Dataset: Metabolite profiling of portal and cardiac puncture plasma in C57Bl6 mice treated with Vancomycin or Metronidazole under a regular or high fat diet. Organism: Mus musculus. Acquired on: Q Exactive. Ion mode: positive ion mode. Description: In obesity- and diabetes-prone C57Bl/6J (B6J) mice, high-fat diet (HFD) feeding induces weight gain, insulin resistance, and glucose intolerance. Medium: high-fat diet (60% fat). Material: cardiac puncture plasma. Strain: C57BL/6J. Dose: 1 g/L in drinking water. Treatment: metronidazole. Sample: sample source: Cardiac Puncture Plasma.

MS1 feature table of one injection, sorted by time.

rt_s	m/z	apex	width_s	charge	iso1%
384	205.047	2.8e5	4	-	-
384	121.087	2.2e5	5	-	-
385	226.052	2.4e6	5	1	11
385	138.091	4.4e5	5	-	-
385	524.272	3.5e5	4	1	35
385	216.112	2.1e5	3	-	-
385	261.129	1.9e5	7	-	-
385	203.052	6.8e5	5	-	-
385	504.304	6.4e5	3	-	-
385	605.145	6.0e5	3	-	-
385	365.131	2.1e5	3	-	-
385	316.209	1.9e5	4	-	-
385	425.078	1.7e6	4	-	-
385	262.117	2.8e5	3	-	-
385	204.035	1.9e5	6	-	-
385	220.062	1.8e5	3	-	-
385	258.191	1.7e5	2	-	-
386	193.096	1.3e6	3	1	12
386	318.179	2.4e5	4	-	-
386	246.015	1.0e6	6	1	9
386	205.096	4.9e5	3	-	-
386	244.226	3.4e5	3	-	-
386	512.465	2.2e5	3	1	35
386	447.060	1.8e5	5	-	-
386	264.050	4.6e5	3	-	-
386	217.103	3.5e5	8	-	-
386	272.231	2.5e5	3	-	-
387	277.174	3.0e5	3	-	-
387	118.064	3.1e5	15	-	-
387	143.154	1.9e5	11	-	-
388	315.135	7.0e5	3	1	20
388	500.272	4.1e5	4	1	21
388	441.279	2.9e5	4	-	-
388	285.288	2.3e5	3	-	-
388	220.135	4.2e5	3	-	-
388	385.376	1.4e6	3	1	24
388	443.295	1.1e6	3	1	24
388	476.272	7.9e5	3	1	26
388	762.459	3.2e5	3	1	42
389	468.342	2.2e5	3	1	33
389	120.080	1.0e6	3	1	8
389	639.331	4.7e5	3	1	28
389	430.309	3.9e5	6	-	-
389	617.350	3.2e5	3	1	40
389	116.106	2.4e5	12	-	-
389	77.293	2.2e5	3	-	-
390	353.142	7.3e5	4	1	21
390	409.289	1.5e6	5	1	20
390	214.154	4.7e5	6	-	-
390	87.055	2.0e5	13	-	-
390	171.148	2.1e6	4	1	10
390	449.282	1.5e6	5	1	25
390	373.123	8.3e5	3	1	20
390	114.066	4.8e5	1	-	-
390	156.137	4.5e5	3	-	-
390	264.194	2.5e5	3	1	19
391	106.823	2.6e5	6	-	-
391	272.206	6.9e5	5	-	-
392	100.111	7.8e5	3	1	9
392	90.976	5.6e5	7	-	-
392	146.153	4.8e5	3	-	-
392	156.101	3.8e5	5	-	-
392	101.070	7.8e5	18	-	-
392	115.069	4.5e5	1	-	-
392	128.106	3.3e5	8	-	-
393	136.047	2.0e6	1	-	-
393	102.127	1.3e6	19	-	-
393	173.077	4.0e5	15	-	-
393	399.305	6.2e5	3	1	25
393	394.182	5.0e5	6	-	-
393	427.275	3.7e5	2	-	-
394	200.073	5.0e5	3	1	7
394	357.345	4.6e5	3	1	24
394	250.117	1.8e5	3	-	-
394	80.024	1.8e5	6	-	-
394	115.063	1.2e6	3	1	2
394	289.045	8.0e5	3	1	10
394	158.153	2.7e5	4	1	11
394	201.068	2.5e5	3	-	-
394	248.101	2.5e5	3	-	-
394	187.154	2.1e5	2	-	-
395	790.566	2.5e6	3	1	54
395	520.330	7.7e5	3	1	24
395	160.132	5.5e5	3	1	11
395	489.223	2.6e5	3	-	-
395	249.105	2.0e6	3	1	10
395	790.603	7.1e5	3	1	53
395	86.071	5.7e5	3	-	-
395	456.402	2.9e5	2	1	35
395	228.121	2.0e5	2	-	-
395	245.184	5.3e5	4	1	20
395	350.180	2.9e5	3	-	-
396	354.182	8.5e5	3	-	-
396	454.386	3.7e5	3	1	30
396	286.128	3.3e5	3	1	18
396	280.073	1.0e6	3	1	14
396	604.350	7.0e5	4	1	33
396	415.300	3.8e5	3	1	29
396	372.162	2.7e5	2	-	-
396	259.103	3.5e5	3	-	-
396	340.282	1.7e5	2	2	46
397	89.615	1.8e5	1	-	-
397	89.616	2.5e5	3	-	-
397	86.948	2.1e5	1	-	-
398	87.060	2.7e5	1	-	-
398	89.617	2.9e5	2	-	-
398	86.948	1.6e6	1	-	-
398	427.386	2.3e5	3	-	-
398	87.171	2.0e5	1	-	-
398	796.577	2.5e6	4	1	45
398	792.582	1.4e6	4	-	-
398	87.062	1.3e6	1	1	2
398	448.339	1.9e5	4	1	34
399	146.092	5.2e5	4	-	-
399	87.173	3.8e5	1	-	-
399	249.059	1.7e5	2	-	-
399	793.585	6.9e5	4	-	-
399	157.075	2.1e5	3	-	-
399	796.612	1.0e6	4	1	48
399	159.091	6.5e5	3	1	12
399	87.172	3.9e5	4	-	-
399	146.059	2.5e5	3	-	-
400	428.371	1.3e6	3	-	-
400	792.545	3.9e5	3	1	47
400	227.078	2.0e5	3	-	-
400	132.080	1.7e5	3	-	-
400	195.639	4.2e5	3	-	-
400	778.531	3.1e5	5	1	68
400	329.314	2.3e5	2	-	-
400	195.890	1.8e5	3	-	-
400	87.060	2.3e6	3	-	-
400	87.396	1.9e6	1	-	-
400	87.508	8.9e5	1	-	-
400	429.374	3.3e5	3	-	-
401	196.142	1.8e5	1	-	-
401	742.570	7.7e5	3	1	54
401	798.589	5.0e5	5	1	58
401	755.534	1.9e5	2	-	-
402	87.174	1.7e6	3	-	-
402	117.065	3.5e5	4	-	-
402	301.120	2.1e5	1	-	-
402	87.173	9.1e5	4	-	-
402	196.646	5.9e5	3	-	-
402	87.619	5.0e5	3	-	-
402	771.600	2.5e5	3	-	-
402	84.282	9.0e5	1	-	-
402	754.531	4.7e5	4	-	-
402	196.897	2.3e5	3	-	-
403	429.316	2.4e6	3	1	25
403	770.562	7.6e5	5	1	58
403	87.622	5.3e5	3	-	-
403	84.393	1.4e6	1	-	-
403	87.733	2.7e5	3	-	-
403	209.091	3.2e5	3	-	-
403	399.355	2.2e5	2	-	-
403	84.058	2.1e5	5	-	-
404	84.059	2.7e5	5	-	-
404	84.729	1.7e5	5	-	-
404	184.072	1.3e6	12	-	-
404	773.617	3.7e5	3	-	-
405	84.507	2.0e6	3	-	-
405	270.216	2.0e5	3	-	-
405	160.052	1.7e5	2	-	-
405	759.637	9.0e5	5	-	-
405	424.339	8.4e5	4	1	27
405	772.613	5.9e5	5	-	-
405	84.507	2.5e6	2	-	-
405	84.619	1.2e6	4	-	-
405	189.639	8.4e5	4	-	-
405	84.617	6.0e5	5	-	-
406	189.890	3.3e5	5	-	-
406	160.054	1.8e5	5	-	-
406	640.216	1.7e5	7	-	-
406	744.584	2.1e6	3	1	46
406	746.563	1.3e6	3	1	46
406	774.628	4.5e5	4	1	41
406	768.580	2.0e5	5	-	-
407	84.507	2.3e6	2	-	-
407	744.548	2.0e6	3	1	47
407	776.607	1.8e5	4	-	-
407	730.532	2.2e6	3	1	43
407	748.576	7.2e5	4	-	-
407	781.045	2.6e5	3	1	62
407	380.253	2.5e5	3	-	-
407	770.054	2.4e5	1	-	-
407	81.393	2.3e5	3	-	-
407	84.731	2.2e5	2	-	-
407	747.603	2.0e6	4	1	28
407	398.324	9.0e5	3	1	26
407	718.568	6.1e5	4	-	-
407	202.052	2.0e5	1	-	-
408	81.616	1.1e6	2	-	-
408	81.615	6.8e5	2	-	-
408	175.049	2.1e5	3	-	-
408	204.075	1.8e5	3	-	-
408	166.085	1.9e6	1	-	-
408	232.081	7.7e5	3	-	-
408	382.269	1.8e5	3	-	-
408	234.097	1.1e6	3	1	11
408	564.355	5.5e5	3	1	38
408	81.728	4.5e5	3	-	-
408	81.727	2.8e5	3	-	-
408	719.571	2.6e5	4	-	-
408	768.543	1.7e5	5	-	-
408	742.566	1.7e5	5	-	-
408	158.092	2.5e6	2	1	6
408	206.091	1.2e6	3	1	14
408	720.548	6.5e5	3	1	48
408	749.580	3.4e5	4	-	-
408	704.516	1.7e5	2	-	-
409	648.375	1.1e6	4	1	35
409	228.073	7.1e5	3	1	11
409	88.075	3.5e5	3	-	-
409	774.557	2.5e5	7	1	52
409	226.057	2.2e5	2	-	-
409	188.081	1.9e5	3	-	-
409	708.538	1.9e5	3	-	-
409	720.584	1.8e6	4	1	49
409	114.066	4.6e5	10	-	-
409	140.999	2.3e5	3	-	-
409	128.130	5.2e5	1	-	-
409	254.063	3.7e5	3	1	17
409	126.021	2.2e5	4	-	-
410	706.532	1.6e6	4	1	44
410	301.283	1.2e6	3	1	18
410	371.324	3.9e5	3	1	21
410	653.330	2.2e5	3	-	-
410	176.070	8.8e5	3	1	10
410	193.096	2.4e6	4	1	12
410	128.130	2.1e6	1	-	-
410	213.062	1.5e6	4	1	11
410	121.083	7.2e5	1	1	7
410	347.140	4.7e5	3	1	23
410	396.308	3.9e5	3	1	31
410	393.306	2.7e5	3	1	26
410	80.024	1.8e5	12	-	-
410	191.080	2.5e6	4	1	12
410	272.206	3.5e5	3	-	-
410	427.300	2.8e5	10	-	-
410	369.122	2.1e5	3	-	-
411	130.049	2.4e5	5	-	-
411	250.178	2.2e5	4	1	12
411	102.127	2.1e6	4	-	-
411	131.048	2.9e5	4	1	10
411	144.981	1.0e6	6	1	7
411	221.091	6.0e5	4	1	14
411	149.059	4.5e5	3	1	12
411	776.572	2.7e5	4	1	57
411	190.085	1.9e5	3	-	-
412	210.049	1.5e6	4	1	10
412	127.124	9.0e5	3	1	10
412	218.099	9.8e5	4	1	10
412	130.158	3.9e5	6	-	-
413	372.308	9.4e5	3	1	23
413	370.292	7.6e5	4	1	26
413	88.112	5.4e5	4	1	7
413	116.143	2.0e5	4	-	-
414	369.130	8.3e5	3	1	22
414	83.060	2.8e5	7	-	-
414	144.065	1.9e5	6	-	-
414	130.097	9.4e5	2	-	-
415	101.070	9.8e5	7	1	5
415	151.096	3.3e5	34	-	-
415	173.200	1.8e5	11	1	17
415	83.060	3.3e5	4	1	7
415	130.086	2.0e5	5	-	-
415	124.086	3.8e5	10	-	-
415	286.222	3.2e5	3	1	17
415	87.055	1.7e5	8	-	-
416	128.081	1.0e6	3	1	6
416	101.070	8.8e5	4	-	-
416	72.080	4.9e5	1	-	-
416	158.153	5.2e5	3	1	12
417	155.010	5.1e5	3	-	-
417	229.201	2.2e5	2	-	-
417	231.169	1.8e5	3	-	-
417	368.277	2.6e5	3	-	-
417	100.075	1.9e5	11	-	-
417	123.043	1.7e5	2	-	-
418	163.132	7.1e5	37	-	-
418	347.296	3.9e5	3	1	21
418	74.060	2.5e5	4	-	-
418	226.044	8.7e5	4	-	-
418	130.108	2.8e5	13	-	-
418	276.124	2.5e5	3	-	-
418	221.091	3.9e5	4	-	-
418	141.000	2.9e5	33	-	-
418	136.075	1.1e6	3	-	-
418	154.122	4.0e5	3	-	-
418	613.335	2.4e5	2	-	-
418	135.101	2.3e5	2	-	-
418	362.017	1.9e5	3	-	-
419	150.127	1.8e6	4	1	12
419	165.054	1.7e6	3	1	11
419	194.127	5.9e5	4	-	-
419	261.129	2.0e5	10	-	-
419	198.184	4.5e5	36	-	-
419	608.382	4.2e5	4	1	39
419	274.096	3.7e5	4	-	-
419	209.104	2.8e5	6	-	-
419	118.064	2.6e5	5	-	-
419	243.072	2.4e5	5	-	-
420	128.070	2.0e5	13	-	-
420	697.356	5.8e5	3	1	36
420	73.084	1.9e5	3	-	-
420	234.156	1.2e6	5	1	19
420	90.976	6.0e5	11	-	-
420	346.704	2.1e5	3	-	-
421	692.400	9.0e5	4	1	35
421	355.217	3.9e5	4	2	36
421	158.963	2.7e5	8	-	-
421	126.054	2.0e5	23	-	-
421	185.164	6.0e5	3	-	-
421	87.055	2.3e5	5	-	-
421	344.277	2.4e5	3	-	-
421	109.075	1.7e5	3	-	-
422	217.103	4.1e5	10	-	-
422	273.252	2.3e5	3	-	-
422	145.169	2.1e5	35	-	-
422	195.122	5.9e5	34	1	9
422	173.078	5.2e5	5	-	-
422	239.147	2.7e5	34	-	-
422	173.200	2.1e5	22	-	-
422	132.101	2.3e6	1	-	-
422	130.086	1.2e6	1	-	-
423	146.164	3.7e5	13	1	9
423	139.122	2.1e5	23	-	-
423	90.091	4.5e5	4	1	6
423	86.096	1.4e6	1	-	-
423	160.107	5.9e5	3	1	7
423	90.976	5.1e5	3	-	-
423	100.111	1.8e5	23	-	-
424	116.081	7.5e5	3	1	4
424	143.154	3.5e5	23	1	10
424	75.099	7.9e5	2	-	-
424	146.980	3.8e5	11	1	7
425	176.065	2.1e6	1	-	-
425	192.158	7.4e5	4	1	12
425	780.544	2.0e5	4	1	54
426	329.140	3.3e5	3	1	12
426	237.085	4.0e5	3	-	-
426	312.038	3.4e5	4	1	10
426	244.052	2.1e5	4	-	-
426	397.127	1.9e5	4	1	15
426	118.097	1.8e5	4	-	-
427	116.143	2.6e5	4	-	-
429	86.096	2.0e6	2	-	-
429	75.099	1.2e6	14	1	3
429	189.086	4.1e5	4	1	9
429	652.406	3.4e5	4	1	32
429	165.113	1.8e5	22	-	-
429	797.646	1.8e5	5	-	-
429	783.630	8.4e5	5	1	53
430	104.052	5.7e5	1	-	-
430	799.662	1.0e6	6	-	-
430	166.052	6.5e5	2	-	-
430	736.427	6.0e5	4	-	-
431	377.230	9.2e5	4	2	36
431	87.293	2.1e5	4	-	-
431	771.630	3.1e5	5	-	-
431	368.717	2.4e5	5	1	6
431	133.031	2.2e6	3	1	6
431	148.042	2.2e6	5	-	-
431	151.061	7.8e5	4	1	7
431	166.052	7.2e5	3	-	-
431	194.021	7.1e5	4	1	6
431	737.430	2.0e5	4	-	-
431	86.096	1.8e6	2	-	-
431	104.052	7.4e5	3	1	4
431	774.650	4.2e5	6	-	-
431	391.281	2.2e5	37	-	-
432	757.615	1.3e6	5	-	-
432	302.194	3.2e5	4	1	17
432	170.024	2.4e5	5	-	-
432	779.597	2.1e5	4	-	-
432	344.226	1.8e5	3	1	16
432	772.634	1.7e5	5	-	-
432	273.088	3.6e5	3	1	12
432	316.246	3.5e5	3	1	19
432	158.099	2.4e5	4	1	6
432	773.646	8.7e5	6	-	-
432	758.617	6.4e5	4	-	-
433	176.065	1.7e6	1	-	-
433	781.612	3.1e5	6	-	-
433	759.630	2.0e6	5	1	49
433	789.668	6.8e5	6	1	20
433	114.091	1.1e6	4	-	-
433	162.075	1.7e5	25	-	-
434	147.076	4.6e5	4	-	-
434	176.065	2.1e6	2	1	6
434	192.158	2.9e5	4	1	8
434	745.616	2.6e5	4	1	47
434	329.140	2.2e5	3	-	-
434	312.038	2.5e5	4	1	6
434	364.103	1.8e5	6	-	-
435	728.572	2.0e5	4	-	-
435	729.585	1.9e6	5	1	45
435	114.091	1.2e6	1	-	-
435	123.091	6.1e5	2	-	-
435	314.230	2.1e5	5	-	-
